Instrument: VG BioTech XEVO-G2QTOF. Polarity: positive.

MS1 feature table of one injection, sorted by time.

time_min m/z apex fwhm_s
9.89 227.200 1.2e2 2
9.90 281.245 2.0e2 2
9.90 115.964 1.6e2 3
9.90 283.259 2.2e2 2
9.90 188.955 2.0e2 3
9.90 110.018 1.9e2 1
9.90 109.521 1.9e2 1
9.90 163.034 1.5e2 2
9.90 106.085 1.1e2 3
9.91 224.164 2.9e2 8
9.91 158.963 2.0e2 4
9.91 223.984 1.4e2 7
9.91 156.993 1.9e2 5
9.91 156.990 2.4e2 2
9.91 112.521 2.3e2 3
9.92 195.991 1.5e2 5
9.92 148.062 1.4e2 6
9.92 171.149 1.1e2 2
9.93 148.057 1.4e2 3
9.93 85.077 1.2e2 1
9.93 223.992 2.8e2 4
9.93 251.138 1.9e2 3
9.93 284.909 1.7e2 3
9.93 241.217 1.1e2 4
9.93 115.961 1.1e2 3
9.94 283.266 2.0e2 4
9.94 160.983 1.1e2 3
9.96 255.231 2.5e2 7
9.97 186.978 2.7e2 7
9.97 297.238 1.2e2 4
9.98 141.983 2.7e2 8
9.98 99.511 1.3e2 2
9.98 153.128 2.0e2 2
9.98 182.959 1.7e2 1
9.99 281.252 1.2e2 1
10.00 142.122 3.1e2 3
10.00 160.095 1.7e2 4
10.00 91.500 1.2e2 1
10.00 140.994 2.2e2 2
10.01 90.508 3.0e2 1
10.01 101.070 1.6e2 1
10.01 160.981 1.3e2 4
10.01 284.907 1.6e2 4
10.01 158.986 1.4e2 3
10.01 94.044 2.2e2 2
10.01 147.932 1.5e2 4
10.02 106.085 1.3e2 2
10.02 128.107 1.6e2 1
10.03 148.061 1.6e2 2
10.03 153.133 1.2e2 2
10.03 174.958 1.2e2 2
10.03 158.960 1.2e2 2
10.03 171.146 1.5e2 3
10.03 449.112 1.4e2 3
10.04 255.235 2.9e2 2
10.04 131.533 2.4e2 4
10.05 279.160 1.6e2 1
10.05 147.929 1.5e2 1
10.05 381.078 1.4e2 2
10.05 195.993 2.5e2 1
10.05 127.038 1.2e2 2
10.06 91.503 2.8e2 5
10.06 153.128 1.1e2 3
10.07 142.122 2.6e2 4
10.07 255.230 1.9e2 2
10.07 112.520 3.1e2 2
10.07 284.909 2.1e2 3
10.07 256.918 1.3e2 2
10.07 143.958 1.2e2 2
10.07 297.241 1.2e2 3
10.07 158.987 1.2e2 2
10.08 281.253 1.8e2 2
10.08 110.021 1.6e2 2
10.08 163.039 3.0e2 2
10.08 188.956 1.8e2 2
10.09 94.045 2.0e2 6
10.09 176.087 1.5e2 2
10.09 317.118 1.2e2 1
10.09 195.992 1.3e2 4
10.09 150.028 1.2e2 3
10.09 283.256 2.7e2 1
10.09 205.089 1.8e2 2
10.09 171.149 1.2e2 1
10.10 112.520 2.6e2 2
10.10 335.202 1.2e2 1
10.10 149.929 1.9e2 7
10.10 190.956 1.5e2 4
10.10 522.362 1.5e2 4
10.10 85.077 1.3e2 4
10.11 255.234 2.7e2 3
10.11 156.992 2.1e2 7
10.11 223.989 2.8e2 3
10.11 158.985 2.2e2 2
10.11 132.529 1.3e2 6
10.14 141.982 2.9e2 7
10.14 171.154 1.5e2 3
10.14 151.037 1.5e2 2
10.14 101.070 1.3e2 5
10.14 160.980 1.5e2 3
10.14 128.106 1.4e2 5
10.15 178.987 1.2e2 3
10.16 251.141 1.7e2 5
10.16 110.020 1.3e2 2
10.16 99.511 1.2e2 4
10.16 186.983 3.1e2 2
10.17 195.993 1.2e2 1
10.17 148.054 1.9e2 1
10.17 176.092 1.7e2 2
10.18 284.915 1.7e2 1
10.18 281.247 1.5e2 1
10.18 160.098 1.3e2 3
10.18 106.087 1.2e2 1
10.19 223.990 2.4e2 2
10.19 182.959 1.3e2 2
10.19 355.097 1.1e2 1
10.19 267.269 1.1e2 1
10.20 283.266 3.7e2 1
10.20 142.124 2.3e2 4
10.20 147.930 1.6e2 5
10.21 190.954 1.4e2 5
10.21 213.184 1.2e2 1
10.21 281.238 1.1e2 2
10.21 104.108 1.1e2 1
10.21 140.994 2.9e2 4
10.21 91.506 2.3e2 1
10.21 156.990 2.2e2 2
10.21 160.987 1.6e2 2
10.21 223.985 2.0e2 3
10.21 178.991 1.5e2 4
10.21 85.075 1.3e2 4
10.22 163.038 3.2e2 4
10.22 130.049 2.2e2 2
10.22 101.071 1.6e2 1
10.22 106.087 1.5e2 3
10.23 449.106 1.5e2 2
10.23 153.128 1.4e2 3
10.23 284.270 1.1e2 2
10.23 286.913 1.4e2 3
10.23 158.965 1.3e2 2
10.23 131.533 2.2e2 1
10.24 188.955 1.6e2 2
10.24 182.962 1.8e2 2
10.25 131.535 2.0e2 1
10.25 341.196 1.7e2 7
10.25 224.158 1.4e2 2
10.25 255.229 1.9e2 4
10.25 251.143 1.8e2 1
10.26 156.986 2.1e2 2
10.26 355.104 1.7e2 1
10.26 158.987 1.4e2 2
10.26 176.091 1.3e2 2
10.27 284.914 1.4e2 2
10.27 142.990 1.3e2 2
10.27 112.518 2.9e2 2
10.27 141.980 1.4e2 4
10.27 297.245 1.4e2 2
10.27 165.983 1.3e2 4
10.27 90.507 3.3e2 4
10.27 94.046 2.2e2 1
10.27 156.990 2.0e2 3
10.27 171.149 1.6e2 4
10.28 279.228 2.4e2 3
10.28 99.512 1.1e2 3
10.28 449.109 1.6e2 6
10.28 381.082 1.5e2 4
10.29 163.036 3.2e2 4
10.29 151.036 1.4e2 9
10.31 255.233 1.9e2 4
10.31 185.988 1.2e2 3
10.32 279.233 1.4e2 2
10.32 158.117 1.1e2 3
10.32 223.985 2.3e2 2
10.32 268.088 1.3e2 3
10.32 182.964 1.2e2 3
10.32 255.228 1.4e2 4
10.33 251.137 2.0e2 3
10.33 147.932 1.3e2 2
10.33 140.997 1.5e2 4
10.34 132.530 1.7e2 1
10.34 284.907 1.7e2 2
10.34 149.926 1.6e2 2
10.34 148.062 1.8e2 4
10.34 279.234 1.6e2 2
10.34 91.500 1.3e2 2
10.35 182.960 2.5e2 4
10.35 381.084 1.9e2 2
10.35 158.962 1.6e2 2
10.35 142.122 2.8e2 8
10.35 101.068 1.6e2 1
10.35 135.078 1.1e2 2
10.36 147.930 1.7e2 2
10.36 321.220 1.3e2 2
10.36 131.534 2.3e2 2
10.36 160.097 1.9e2 2
10.36 354.411 1.1e2 3
10.37 94.044 1.5e2 5
10.37 255.237 1.9e2 1
10.37 156.988 1.8e2 4
10.37 142.118 1.5e2 2
10.38 111.515 1.3e2 2
10.38 91.503 3.4e2 4
10.38 178.988 1.5e2 1
10.38 176.092 1.9e2 4
10.38 267.265 1.2e2 2
10.39 148.060 1.5e2 7
10.39 141.986 2.4e2 2
10.39 149.931 1.5e2 2
10.39 110.020 2.4e2 2
10.39 190.960 1.7e2 3
10.39 121.065 1.5e2 2
10.39 131.529 1.1e2 2
10.40 251.141 1.6e2 2
10.40 106.086 1.5e2 2
10.41 158.117 1.1e2 2
10.41 148.056 1.2e2 2
10.41 255.231 2.9e2 2
10.41 284.911 2.8e2 6
10.41 151.034 1.6e2 5
10.42 142.118 1.8e2 2
10.42 186.979 2.7e2 4
10.43 223.987 3.7e2 2
10.43 90.508 3.2e2 1
10.43 182.963 1.9e2 3
10.43 156.992 2.2e2 2
10.43 149.930 2.1e2 2
10.43 140.997 2.0e2 3
10.43 158.984 1.7e2 3
10.43 313.267 1.6e2 2
10.43 110.019 2.1e2 5
10.43 195.996 1.4e2 7
10.44 165.981 1.4e2 2
10.44 195.991 1.2e2 4
10.44 141.983 2.1e2 2
10.44 140.991 2.1e2 4
10.45 85.075 2.1e2 3
10.45 102.128 1.3e2 3
10.45 101.072 1.2e2 3
10.45 156.989 2.2e2 2
10.45 301.207 1.9e2 2
10.45 465.178 1.1e2 1
10.45 132.530 1.5e2 4
10.45 188.959 1.3e2 3
10.46 301.223 2.0e2 3
10.46 439.186 1.6e2 4
10.46 114.017 1.4e2 4
10.46 142.988 1.3e2 3
10.49 255.227 1.5e2 3
10.49 449.107 1.2e2 3
10.50 173.132 3.5e2 5
10.50 190.956 2.1e2 1
10.50 327.251 1.3e2 2
10.50 279.230 1.2e2 4
10.50 188.955 1.8e2 3
10.51 301.216 2.7e2 3
10.51 182.963 2.4e2 3
10.51 256.914 1.2e2 3
10.52 188.961 1.7e2 3
10.52 255.231 2.9e2 1
10.52 130.046 1.4e2 2
10.52 223.986 3.1e2 2
10.52 267.263 2.6e2 1
10.53 148.061 2.2e2 4
10.53 149.020 1.2e2 1
10.53 111.523 3.2e2 3
10.53 132.530 1.3e2 4
10.54 101.069 1.5e2 3
10.54 141.978 1.6e2 1
10.54 140.994 2.3e2 3
10.54 149.930 1.5e2 3
10.55 267.269 2.5e2 2
10.55 178.987 1.3e2 2
10.56 284.264 2.5e2 1
10.56 149.025 1.2e2 4
10.56 354.929 1.1e2 4
10.56 178.994 1.6e2 1
10.56 279.233 1.3e2 4
10.57 182.959 2.3e2 5
10.57 106.083 1.2e2 3
10.57 241.214 1.7e2 2
10.58 149.927 1.2e2 7
10.58 131.532 2.8e2 3
10.58 186.986 1.5e2 1
10.58 328.321 1.3e2 2
10.58 142.120 1.2e2 2
10.59 140.996 1.4e2 2
10.59 160.982 2.0e2 2
10.60 85.076 1.6e2 2
10.60 142.989 1.3e2 2
10.60 110.018 1.3e2 2
10.60 109.519 1.3e2 5
10.60 224.166 2.8e2 2
10.60 140.991 1.9e2 4
10.61 255.235 1.5e2 2
10.61 188.954 1.7e2 5
10.62 101.070 1.9e2 5
10.62 190.957 1.8e2 2
10.62 147.931 1.9e2 3
10.62 182.963 1.5e2 1
10.63 113.016 3.5e2 16
10.66 110.020 1.9e2 3
10.66 224.160 1.7e2 3
10.66 173.132 1.4e2 5
10.66 140.995 3.1e2 2
10.66 171.147 1.8e2 7
10.67 182.960 2.2e2 3
10.67 224.989 1.8e2 3
10.68 141.982 3.5e2 11
10.68 182.964 1.7e2 2
10.68 156.995 1.4e2 1
10.68 255.210 1.2e2 2
10.68 188.961 1.5e2 2
10.69 148.062 1.4e2 3
10.69 142.126 1.2e2 2
10.69 109.523 1.3e2 1
10.70 142.121 2.6e2 3
10.70 186.976 2.3e2 2
10.70 286.908 1.4e2 2
10.70 284.916 1.9e2 1
10.70 102.127 1.7e2 2
10.71 99.512 1.4e2 4
10.72 188.959 1.7e2 2
10.72 190.954 1.7e2 2
10.72 156.989 1.7e2 1
10.72 149.932 1.5e2 1
10.72 256.915 1.5e2 2
10.72 85.076 2.2e2 3
10.73 132.531 1.4e2 1
10.73 225.169 1.3e2 1
10.73 281.249 1.2e2 4
10.73 91.502 2.8e2 1
10.73 165.980 1.5e2 1
10.73 313.274 1.4e2 4
10.74 160.982 1.7e2 2
10.74 91.506 1.7e2 2
10.74 135.079 1.1e2 2
10.74 265.253 1.2e2 1
10.74 140.994 2.6e2 3
10.74 354.412 1.8e2 3
10.74 465.171 1.3e2 2
10.74 171.147 1.2e2 3
10.75 142.118 1.1e2 3
10.75 256.916 1.1e2 2
10.76 279.229 1.4e2 1
10.76 165.983 1.3e2 1
10.77 130.050 1.5e2 3
10.78 354.409 3.1e2 2
10.78 165.987 1.3e2 1
10.78 240.161 1.6e2 2
10.78 140.995 1.6e2 2
10.79 132.530 1.2e2 3
10.80 284.915 1.5e2 2
10.80 149.019 1.7e2 3
10.80 279.098 1.1e2 1
10.81 112.515 1.2e2 2
10.81 190.958 2.1e2 5
10.84 451.363 2.0e2 3
10.84 171.143 2.0e2 3
10.84 408.362 1.4e2 7
10.85 335.199 1.1e2 6
10.85 142.119 2.7e2 4
10.85 239.237 1.8e2 3
10.85 459.310 1.1e2 3
10.86 363.308 2.3e2 4
10.86 635.416 2.0e2 3
10.86 263.236 2.9e2 5
10.86 571.460 1.7e2 2
10.86 299.260 1.6e2 3
10.86 767.502 1.3e2 5
10.86 184.134 1.1e2 4
10.87 354.412 3.2e2 4
10.87 759.356 2.6e2 1
10.87 591.392 1.6e2 2
10.87 163.039 1.6e2 8
10.87 541.343 1.3e2 3
10.87 526.430 3.4e2 2
10.87 285.275 2.4e2 6
10.87 635.432 2.2e2 5
10.87 459.302 2.1e2 3
10.87 381.078 1.6e2 2
10.87 343.223 1.5e2 2
10.87 353.085 1.4e2 3
10.87 240.164 1.4e2 2
10.88 571.605 3.3e2 3
10.88 279.238 3.2e2 12
10.88 482.402 2.5e2 2
10.88 177.054 2.3e2 3
10.88 223.986 1.9e2 3
10.88 553.430 1.9e2 6
10.88 731.337 1.7e2 3
10.88 445.115 1.7e2 2
10.88 121.060 1.3e2 7
10.89 710.428 3.5e2 4
10.89 732.356 3.0e2 3
10.89 182.960 2.2e2 4
10.89 227.203 1.3e2 4
10.89 597.464 1.2e2 7
10.89 715.195 1.2e2 2
10.89 315.189 2.8e2 8
10.89 227.197 2.6e2 12
10.89 213.182 2.1e2 3
